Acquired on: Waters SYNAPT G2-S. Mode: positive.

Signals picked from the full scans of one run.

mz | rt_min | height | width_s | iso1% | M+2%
597.4849 | 3.77 | 8.7e2 | 49 | - | -
476.2741 | 3.77 | 8.2e2 | 41 | - | -
582.2961 | 3.83 | 1.1e3 | 34 | - | -
133.0636 | 3.83 | 1.0e3 | 169 | - | -
153.1384 | 3.83 | 9.5e2 | 41 | - | -
502.2571 | 3.83 | 8.7e2 | 115 | - | -
783.1448 | 3.83 | 5.7e2 | 53 | - | -
492.2449 | 3.92 | 1.2e3 | 41 | - | -
763.2183 | 3.92 | 1.2e3 | 94 | - | -
650.1655 | 3.92 | 9.1e2 | 128 | - | -
605.5412 | 3.92 | 6.9e2 | 34 | - | -
100.0757 | 3.92 | 5.1e2 | 16 | - | -
289.1413 | 3.92 | 5.0e2 | 33 | - | -
283.0319 | 3.98 | 1.4e3 | 20 | - | -
810.5325 | 3.98 | 1.3e3 | 29 | - | -
113.0349 | 3.98 | 1.3e3 | 20 | - | -
834.5841 | 3.98 | 1.2e3 | 24 | - | -
803.2399 | 3.98 | 9.7e2 | 82 | - | -
320.9875 | 3.98 | 9.7e2 | 20 | - | -
708.1280 | 3.98 | 9.3e2 | 133 | - | -
289.0398 | 3.98 | 8.6e2 | 20 | - | -
343.0449 | 3.98 | 8.4e2 | 17 | - | -
102.0913 | 3.98 | 7.8e2 | 46 | - | -
631.5558 | 3.98 | 6.4e2 | 34 | - | -
368.4240 | 3.98 | 5.8e2 | 49 | - | -
444.2539 | 3.98 | 4.7e2 | 46 | - | -
838.5421 | 4.03 | 1.4e3 | 29 | - | -
354.1722 | 4.03 | 1.0e3 | 111 | - | -
486.5003 | 4.03 | 9.3e2 | 222 | - | -
327.0757 | 4.03 | 6.5e2 | 25 | - | -
666.1391 | 4.03 | 6.4e2 | 70 | - | -
536.3216 | 4.03 | 6.1e2 | 41 | - | -
295.2406 | 4.12 | 1.1e3 | 32 | - | -
790.5503 | 4.12 | 1.1e3 | 41 | - | -
266.9985 | 4.12 | 8.2e2 | 123 | - | -
847.7605 | 4.12 | 7.7e2 | 58 | - | -
323.1954 | 4.12 | 6.6e2 | 62 | - | -
343.2954 | 4.12 | 6.4e2 | 74 | - | -
111.0917 | 4.12 | 4.9e2 | 49 | - | -
241.1950 | 4.18 | 1.4e3 | 46 | - | -
518.2310 | 4.18 | 1.3e3 | 25 | - | -
814.5554 | 4.18 | 1.1e3 | 44 | - | -
352.1570 | 4.18 | 1.1e3 | 25 | - | -
484.2465 | 4.18 | 1.0e3 | 44 | - | -
420.2199 | 4.18 | 8.8e2 | 108 | - | -
184.1214 | 4.18 | 8.4e2 | 53 | - | -
734.5702 | 4.18 | 8.2e2 | 36 | - | -
116.1070 | 4.18 | 8.0e2 | 25 | - | -
241.2350 | 4.18 | 6.1e2 | 46 | - | -
255.1737 | 4.18 | 6.0e2 | 29 | - | -
182.1065 | 4.18 | 5.3e2 | 29 | - | -
823.7520 | 4.18 | 4.5e2 | 58 | - | -
143.0853 | 4.26 | 1.4e3 | 124 | - | -
574.3508 | 4.26 | 1.4e3 | 24 | 29 | -
309.2566 | 4.26 | 1.3e3 | 90 | - | -
194.1088 | 4.26 | 1.3e3 | 82 | - | -
145.1012 | 4.26 | 1.2e3 | 174 | - | -
193.1008 | 4.26 | 1.2e3 | 124 | - | -
229.1582 | 4.26 | 1.2e3 | 107 | - | -
156.0923 | 4.26 | 1.0e3 | 34 | - | -
207.1157 | 4.26 | 9.7e2 | 49 | - | -
173.1322 | 4.26 | 9.7e2 | 104 | - | -
368.1880 | 4.26 | 8.4e2 | 41 | - | -
170.1069 | 4.26 | 8.3e2 | 37 | - | -
243.1745 | 4.26 | 7.8e2 | 82 | - | -
251.1785 | 4.26 | 7.4e2 | 116 | - | -
180.0911 | 4.26 | 6.2e2 | 49 | - | -
294.2063 | 4.26 | 6.0e2 | 41 | - | -
185.0963 | 4.26 | 6.0e2 | 54 | - | -
199.1118 | 4.26 | 5.3e2 | 25 | - | -
221.1325 | 4.26 | 5.2e2 | 37 | - | -
277.1947 | 4.32 | 1.3e3 | 36 | - | -
129.0694 | 4.32 | 1.1e3 | 107 | - | -
310.2006 | 4.32 | 1.1e3 | 214 | - | -
483.2855 | 4.32 | 1.1e3 | 71 | - | -
253.1937 | 4.32 | 1.1e3 | 90 | - | -
168.0809 | 4.32 | 9.7e2 | 107 | - | -
395.2537 | 4.32 | 8.9e2 | 58 | - | -
279.2084 | 4.32 | 6.9e2 | 80 | - | -
138.0915 | 4.32 | 6.0e2 | 32 | - | -
265.1949 | 4.32 | 6.0e2 | 61 | - | -
263.1792 | 4.40 | 1.3e3 | 121 | - | -
137.0943 | 4.40 | 1.1e3 | 17 | - | -
688.1869 | 4.40 | 9.0e2 | 53 | - | -
716.5169 | 4.40 | 6.1e2 | 37 | - | -
192.0802 | 4.40 | 6.0e2 | 29 | - | -
199.1804 | 4.40 | 5.9e2 | 44 | - | -
605.5449 | 4.40 | 5.9e2 | 66 | - | -
137.0643 | 4.40 | 5.6e2 | 62 | - | -
196.9837 | 4.40 | 5.4e2 | 20 | - | -
802.2304 | 4.40 | 5.3e2 | 49 | - | -
634.1924 | 4.40 | 4.7e2 | 58 | - | -
725.2249 | 4.46 | 1.3e3 | 75 | - | -
838.5512 | 4.46 | 8.3e2 | 36 | - | -
135.0667 | 4.46 | 8.1e2 | 37 | - | -
181.0094 | 4.46 | 6.4e2 | 15 | - | -
744.5519 | 4.46 | 4.5e2 | 45 | - | -
808.5038 | 4.52 | 1.1e3 | 32 | - | -
764.5165 | 4.52 | 8.7e2 | 33 | - | -
727.2257 | 4.52 | 8.5e2 | 78 | 66 | -
815.6821 | 4.52 | 7.1e2 | 29 | - | -
137.2694 | 4.52 | 6.3e2 | 24 | - | -
195.1576 | 4.52 | 4.9e2 | 25 | - | -
296.2940 | 4.52 | 4.8e2 | 69 | - | -
836.2457 | 4.60 | 1.1e3 | 29 | - | -
707.1224 | 4.60 | 9.4e2 | 25 | - | -
837.5539 | 4.60 | 8.4e2 | 22 | - | -
515.5358 | 4.60 | 8.1e2 | 95 | - | -
212.9579 | 4.60 | 8.0e2 | 17 | - | -
722.5112 | 4.60 | 6.9e2 | 62 | - | -
137.2416 | 4.60 | 6.2e2 | 33 | - | -
309.2588 | 4.60 | 4.8e2 | 32 | - | -
137.0743 | 4.60 | 4.3e2 | 32 | - | -
100.0759 | 4.65 | 1.2e3 | 17 | - | -
268.2631 | 4.65 | 9.7e2 | 148 | - | -
180.0323 | 4.65 | 7.0e2 | 25 | - | -
790.5411 | 4.65 | 5.6e2 | 17 | - | -
308.1853 | 4.74 | 1.3e3 | 136 | - | -
206.1181 | 4.74 | 6.8e2 | 33 | - | -
327.2026 | 4.74 | 5.9e2 | 42 | - | -
177.1123 | 4.74 | 5.4e2 | 151 | - | -
810.6096 | 4.74 | 5.3e2 | 20 | - | -
476.3067 | 4.74 | 3.8e2 | 57 | - | -
327.3808 | 4.74 | 3.5e2 | 29 | - | -
187.1263 | 4.74 | 3.4e2 | 82 | - | -
105.0335 | 4.74 | 3.1e2 | 52 | - | -
520.3325 | 4.79 | 1.4e3 | 20 | - | -
133.0860 | 4.79 | 1.0e3 | 69 | - | -
327.1990 | 4.79 | 8.1e2 | 106 | - | -
666.3830 | 4.79 | 7.6e2 | 91 | - | -
596.2976 | 4.79 | 7.5e2 | 82 | - | -
368.4232 | 4.79 | 6.7e2 | 52 | - | -
221.0841 | 4.79 | 6.0e2 | 110 | - | -
459.4733 | 4.79 | 4.3e2 | 69 | - | -
332.2422 | 4.87 | 8.3e2 | 44 | - | -
416.0357 | 4.87 | 7.5e2 | 160 | - | -
324.9845 | 4.87 | 4.7e2 | 57 | - | -
520.3458 | 4.87 | 4.5e2 | 20 | - | -
294.2084 | 4.87 | 3.8e2 | 45 | - | -
328.2058 | 4.87 | 3.4e2 | 28 | - | -
336.0521 | 4.93 | 1.4e3 | 12 | - | -
393.0503 | 4.93 | 1.2e3 | 20 | - | -
429.0867 | 4.93 | 9.6e2 | 62 | 45 | -
283.0496 | 4.93 | 8.6e2 | 15 | - | -
360.9765 | 4.93 | 5.1e2 | 15 | - | -
343.0139 | 4.93 | 5.0e2 | 81 | - | -
252.1696 | 4.93 | 3.9e2 | 40 | - | -
358.0667 | 4.93 | 3.4e2 | 42 | - | -
442.0591 | 4.99 | 1.0e3 | 15 | - | -
371.2567 | 4.99 | 6.9e2 | 61 | - | -
519.9823 | 4.99 | 5.9e2 | 15 | - | -
813.6704 | 4.99 | 4.8e2 | 40 | - | -
331.2104 | 5.07 | 8.3e2 | 32 | - | -
239.1478 | 5.07 | 4.1e2 | 35 | - | -
334.3373 | 5.13 | 1.2e3 | 254 | - | -
138.0418 | 5.13 | 9.2e2 | 20 | - | -
305.1569 | 5.13 | 8.4e2 | 57 | - | -
283.1751 | 5.13 | 6.5e2 | 85 | - | -
214.2527 | 5.13 | 5.2e2 | 139 | - | -
152.1069 | 5.13 | 4.6e2 | 82 | - | -
149.0455 | 5.13 | 4.2e2 | 32 | - | -
417.0341 | 5.21 | 5.7e2 | 69 | - | -
349.1826 | 5.21 | 3.8e2 | 24 | - | -
806.5508 | 5.21 | 3.3e2 | 20 | - | -
237.0798 | 5.21 | 3.0e2 | 28 | - | -
174.0902 | 5.21 | 3.0e2 | 17 | - | -
308.1848 | 5.27 | 1.4e3 | 74 | - | -
316.2107 | 5.27 | 1.3e3 | 40 | - | -
218.9891 | 5.27 | 1.2e3 | 20 | - | -
663.4586 | 5.27 | 8.4e2 | 28 | - | -
124.0868 | 5.27 | 8.0e2 | 74 | - | -
371.2273 | 5.27 | 7.3e2 | 52 | - | -
706.1313 | 5.27 | 7.2e2 | 65 | - | -
503.1054 | 5.27 | 6.9e2 | 57 | 49 | 47
388.3930 | 5.27 | 6.0e2 | 78 | - | -
203.0160 | 5.27 | 5.8e2 | 15 | - | -
512.4130 | 5.27 | 5.6e2 | 81 | - | -
258.1688 | 5.27 | 4.6e2 | 28 | - | -
193.1444 | 5.27 | 3.8e2 | 53 | - | -
176.1070 | 5.27 | 3.8e2 | 65 | - | -
106.0500 | 5.27 | 2.6e2 | 20 | - | -
331.2066 | 5.35 | 1.0e3 | 69 | - | -
114.8933 | 5.35 | 1.0e3 | 53 | - | -
212.2369 | 5.35 | 8.9e2 | 237 | - | -
160.1331 | 5.35 | 8.2e2 | 20 | - | -
515.5317 | 5.35 | 5.9e2 | 57 | - | -
624.3194 | 5.35 | 5.3e2 | 37 | - | -
280.1895 | 5.35 | 4.7e2 | 28 | - | -
294.2041 | 5.35 | 4.5e2 | 53 | - | -
487.5058 | 5.35 | 4.4e2 | 20 | - | -
191.0556 | 5.35 | 4.2e2 | 69 | - | -
546.3077 | 5.35 | 3.3e2 | 28 | - | -
605.3108 | 5.35 | 2.9e2 | 20 | - | -
803.2416 | 5.41 | 1.0e3 | 65 | - | -
261.1309 | 5.41 | 9.4e2 | 52 | - | -
125.1071 | 5.41 | 6.6e2 | 77 | - | -
696.4353 | 5.41 | 5.6e2 | 45 | - | -
138.0916 | 5.41 | 4.8e2 | 102 | - | -
492.2758 | 5.41 | 4.8e2 | 25 | - | -
297.2168 | 5.41 | 4.7e2 | 45 | - | -
210.1581 | 5.41 | 3.9e2 | 61 | - | -
363.3096 | 5.41 | 3.9e2 | 53 | - | -
218.1068 | 5.41 | 3.8e2 | 57 | - | -
326.3768 | 5.47 | 1.0e3 | 85 | - | -
463.2665 | 5.47 | 8.5e2 | 20 | - | -
346.3106 | 5.47 | 6.7e2 | 72 | - | -
305.1055 | 5.47 | 5.6e2 | 25 | - | -
399.2504 | 5.47 | 3.7e2 | 25 | - | -
723.5061 | 5.47 | 3.6e2 | 44 | - | -
290.1735 | 5.47 | 3.2e2 | 33 | - | -
149.0597 | 5.47 | 3.2e2 | 77 | - | -
129.1020 | 5.47 | 3.1e2 | 24 | - | -
602.5185 | 5.47 | 3.0e2 | 20 | - | -
779.1476 | 5.55 | 1.4e3 | 70 | 75 | 53
258.2787 | 5.55 | 1.3e3 | 97 | - | -
273.1664 | 5.55 | 1.2e3 | 85 | - | -
322.2112 | 5.55 | 9.2e2 | 82 | - | -
346.3085 | 5.55 | 6.1e2 | 89 | - | -
369.3824 | 5.55 | 5.7e2 | 138 | - | -
371.2222 | 5.55 | 4.8e2 | 44 | - | -
242.2849 | 5.55 | 4.8e2 | 126 | - | -
605.2929 | 5.55 | 4.0e2 | 33 | - | -
354.2841 | 5.55 | 3.1e2 | 53 | - | -
233.0783 | 5.60 | 1.1e3 | 72 | - | -
321.1299 | 5.60 | 1.0e3 | 89 | - | -
849.7673 | 5.60 | 9.3e2 | 28 | - | -
247.1766 | 5.60 | 7.9e2 | 32 | - | -
439.3394 | 5.60 | 7.4e2 | 17 | - | -
752.2322 | 5.60 | 7.2e2 | 49 | - | -
225.1599 | 5.60 | 5.1e2 | 89 | - | -
170.1290 | 5.60 | 4.9e2 | 24 | - | -
237.2311 | 5.60 | 4.0e2 | 52 | - | -
181.1346 | 5.60 | 2.8e2 | 40 | - | -
241.1953 | 5.60 | 2.6e2 | 32 | - | -
323.1953 | 5.68 | 9.0e2 | 40 | - | -
677.2422 | 5.68 | 7.1e2 | 69 | - | -
209.1656 | 5.68 | 6.9e2 | 33 | - | -
263.1386 | 5.68 | 5.2e2 | 28 | - | -
341.0219 | 5.68 | 4.6e2 | 45 | - | -
262.1825 | 5.68 | 4.3e2 | 49 | - | -
792.5464 | 5.68 | 3.9e2 | 44 | - | -
167.0338 | 5.68 | 2.7e2 | 44 | - | -
240.2683 | 5.74 | 1.3e3 | 143 | - | -
486.5039 | 5.74 | 9.5e2 | 32 | - | -
515.5382 | 5.74 | 6.2e2 | 85 | - | -
585.2835 | 5.74 | 5.9e2 | 53 | - | -
368.4247 | 5.74 | 5.8e2 | 105 | - | -
223.2167 | 5.74 | 5.0e2 | 40 | - | -
213.1624 | 5.74 | 5.0e2 | 60 | - | -
326.9635 | 5.74 | 4.7e2 | 28 | - | -
237.1610 | 5.74 | 4.2e2 | 45 | - | -
280.0957 | 5.74 | 3.9e2 | 69 | - | -
335.1254 | 5.74 | 3.3e2 | 32 | - | -
274.1683 | 5.74 | 2.8e2 | 24 | - | -
391.2828 | 5.82 | 1.2e3 | 28 | - | -
182.1900 | 5.82 | 1.1e3 | 90 | - | -
277.1042 | 5.82 | 9.9e2 | 77 | - | -
643.2771 | 5.82 | 9.6e2 | 24 | - | -
304.2120 | 5.82 | 9.5e2 | 25 | - | -
295.0736 | 5.82 | 9.0e2 | 15 | - | -
781.1471 | 5.82 | 8.5e2 | 77 | - | -
706.1219 | 5.82 | 6.2e2 | 20 | - | -
710.2079 | 5.82 | 5.6e2 | 37 | - | -
159.1170 | 5.82 | 5.3e2 | 32 | - | -
170.1363 | 5.82 | 5.0e2 | 24 | - | -
289.1407 | 5.82 | 4.9e2 | 65 | - | -
199.1796 | 5.82 | 4.5e2 | 119 | - | -
768.5560 | 5.82 | 4.0e2 | 25 | - | -
125.0259 | 5.82 | 3.1e2 | 49 | - | -
725.2255 | 5.88 | 1.1e3 | 60 | - | -
116.0707 | 5.88 | 8.6e2 | 57 | - | -
780.1558 | 5.88 | 8.4e2 | 49 | - | -
453.2073 | 5.88 | 7.3e2 | 97 | - | -
237.1949 | 5.88 | 6.8e2 | 81 | - | -
448.2487 | 5.88 | 5.6e2 | 33 | - | -
347.1816 | 5.88 | 4.9e2 | 77 | - | -
219.1877 | 5.88 | 4.5e2 | 85 | - | -
214.1430 | 5.88 | 4.1e2 | 20 | - | -
847.7496 | 5.88 | 3.9e2 | 49 | - | -
783.1427 | 5.88 | 3.5e2 | 42 | - | -
309.1853 | 5.88 | 3.4e2 | 57 | - | -
315.1775 | 5.88 | 3.3e2 | 42 | - | -
302.1950 | 5.94 | 1.0e3 | 25 | - | -
226.1436 | 5.94 | 8.5e2 | 90 | - | -
111.0916 | 5.94 | 5.9e2 | 49 | - | -
348.3250 | 5.94 | 5.8e2 | 183 | - | -
195.1571 | 5.94 | 4.9e2 | 74 | - | -
822.7457 | 5.94 | 4.0e2 | 40 | - | -
614.1776 | 5.94 | 3.4e2 | 32 | - | -
701.4040 | 5.94 | 3.2e2 | 42 | - | -
584.2370 | 6.02 | 1.3e3 | 25 | - | -
608.2345 | 6.02 | 1.3e3 | 20 | - | -
129.0546 | 6.02 | 1.2e3 | 20 | - | -
179.0350 | 6.02 | 1.1e3 | 28 | - | -
176.8753 | 6.02 | 9.5e2 | 20 | - | -
787.6696 | 6.02 | 8.8e2 | 72 | - | -
409.1818 | 6.02 | 7.5e2 | 109 | - | -
181.0337 | 6.02 | 7.1e2 | 25 | - | -
195.1858 | 6.02 | 6.7e2 | 102 | - | -
146.1171 | 6.02 | 5.5e2 | 17 | - | -
139.1232 | 6.02 | 4.9e2 | 151 | - | -
375.2131 | 6.02 | 4.3e2 | 105 | - | -
514.2821 | 6.02 | 4.3e2 | 17 | - | -
395.1648 | 6.02 | 4.2e2 | 62 | - | -
567.3165 | 6.02 | 3.7e2 | 44 | - | -
170.1645 | 6.02 | 3.4e2 | 40 | - | -
702.4073 | 6.02 | 2.8e2 | 37 | - | -
287.2367 | 6.08 | 1.0e3 | 21 | - | -
152.0570 | 6.08 | 9.7e2 | 17 | - | -
592.2607 | 6.08 | 9.7e2 | 17 | - | -
203.1781 | 6.08 | 9.1e2 | 24 | - | -
750.5595 | 6.08 | 8.1e2 | 24 | - | -
194.1164 | 6.08 | 7.5e2 | 97 | - | -
140.0018 | 6.08 | 7.0e2 | 74 | - | -
120.9825 | 6.08 | 6.9e2 | 28 | - | -
752.2400 | 6.08 | 5.0e2 | 42 | - | -
185.0447 | 6.08 | 4.9e2 | 20 | - | -
483.2200 | 6.08 | 4.6e2 | 40 | - | -
155.0100 | 6.08 | 4.6e2 | 53 | - | -
761.5755 | 6.08 | 4.6e2 | 25 | - | -
227.1835 | 6.08 | 3.9e2 | 72 | - | -
103.9554 | 6.08 | 3.8e2 | 33 | - | -
171.1159 | 6.08 | 3.7e2 | 40 | - | -
705.1284 | 6.16 | 1.1e3 | 74 | - | -
585.2796 | 6.16 | 1.0e3 | 37 | - | -
726.2266 | 6.16 | 8.4e2 | 53 | - | -
803.2518 | 6.16 | 8.3e2 | 12 | - | -
106.0502 | 6.16 | 7.6e2 | 21 | - | -
317.0619 | 6.16 | 7.2e2 | 37 | - | -
727.2234 | 6.16 | 7.0e2 | 62 | - | -
497.2332 | 6.16 | 5.6e2 | 85 | - | -
222.1706 | 6.16 | 4.8e2 | 74 | - | -
804.2430 | 6.16 | 4.8e2 | 69 | - | -
838.2326 | 6.16 | 3.2e2 | 42 | - | -
477.2961 | 6.16 | 3.1e2 | 32 | - | -
297.2164 | 6.16 | 2.8e2 | 45 | - | -
311.2356 | 6.16 | 2.6e2 | 37 | - | -
597.1041 | 6.22 | 1.2e3 | 20 | 36 | -
229.1546 | 6.22 | 1.1e3 | 52 | - | -
137.0957 | 6.22 | 1.0e3 | 37 | - | -
421.2685 | 6.22 | 7.3e2 | 20 | - | -
194.1180 | 6.22 | 6.3e2 | 60 | - | -
137.2663 | 6.22 | 6.3e2 | 15 | - | -
762.2231 | 6.30 | 1.2e3 | 45 | - | -
304.1308 | 6.30 | 9.9e2 | 20 | - | -
579.2899 | 6.30 | 8.3e2 | 24 | - | -
326.3798 | 6.30 | 7.4e2 | 35 | 34 | -
581.1304 | 6.30 | 7.4e2 | 15 | - | -
219.0357 | 6.30 | 7.0e2 | 20 | - | -
651.0357 | 6.30 | 6.1e2 | 20 | - | -
710.4153 | 6.30 | 6.0e2 | 28 | - | -
137.3174 | 6.30 | 5.8e2 | 20 | - | -
430.2924 | 6.30 | 5.4e2 | 49 | - | -
176.1285 | 6.30 | 5.2e2 | 40 | - | -
176.9998 | 6.30 | 4.9e2 | 17 | - | -
191.0550 | 6.30 | 4.8e2 | 57 | - | -
779.1391 | 6.30 | 4.8e2 | 28 | - | -
782.1497 | 6.30 | 4.3e2 | 77 | - | -
393.2421 | 6.30 | 3.8e2 | 25 | - | -
577.3671 | 6.30 | 3.5e2 | 37 | - | -
223.2159 | 6.30 | 3.0e2 | 28 | - | -
537.2794 | 6.36 | 1.3e3 | 37 | - | -
313.0515 | 6.36 | 1.2e3 | 24 | - | -
635.0596 | 6.36 | 1.1e3 | 20 | - | -
412.2835 | 6.36 | 1.1e3 | 17 | - | -
178.1434 | 6.36 | 1.0e3 | 97 | - | -
346.9950 | 6.36 | 8.9e2 | 28 | - | -
135.0666 | 6.36 | 7.1e2 | 20 | - | -
153.0400 | 6.36 | 6.8e2 | 20 | - | -
326.9646 | 6.36 | 5.4e2 | 33 | - | -
117.1020 | 6.36 | 5.1e2 | 37 | - | -
125.0708 | 6.36 | 4.7e2 | 154 | - | -
847.7559 | 6.36 | 4.5e2 | 20 | - | -
324.3251 | 6.36 | 4.5e2 | 85 | - | -
837.2417 | 6.36 | 4.4e2 | 85 | - | -
310.2190 | 6.36 | 4.0e2 | 57 | - | -
184.0754 | 6.36 | 4.0e2 | 57 | - | -
666.3829 | 6.36 | 4.0e2 | 25 | - | -
231.2501 | 6.36 | 3.1e2 | 25 | - | -
848.7681 | 6.41 | 1.3e3 | 20 | 58 | -
619.0875 | 6.41 | 1.1e3 | 24 | - | -
283.1212 | 6.41 | 1.1e3 | 44 | - | -
224.1280 | 6.41 | 7.8e2 | 94 | - | -
467.1879 | 6.41 | 6.7e2 | 28 | - | -
811.5981 | 6.41 | 6.6e2 | 35 | 51 | -
511.2130 | 6.41 | 6.4e2 | 28 | - | -
622.3581 | 6.41 | 5.9e2 | 25 | - | -
195.1229 | 6.41 | 5.4e2 | 17 | - | -
834.5860 | 6.41 | 5.4e2 | 35 | - | -
172.1526 | 6.41 | 5.1e2 | 53 | - | -
768.5437 | 6.41 | 5.0e2 | 52 | 71 | -
296.2933 | 6.41 | 4.7e2 | 37 | - | -
788.6005 | 6.41 | 4.4e2 | 45 | - | -
756.5480 | 6.41 | 3.4e2 | 40 | - | -
379.1349 | 6.49 | 1.4e3 | 24 | - | -
241.9964 | 6.49 | 1.2e3 | 13 | - | -
423.1602 | 6.49 | 1.1e3 | 20 | - | -
780.5510 | 6.49 | 8.4e2 | 20 | - | -
815.6979 | 6.49 | 8.3e2 | 48 | - | -
785.5861 | 6.49 | 5.6e2 | 77 | - | -
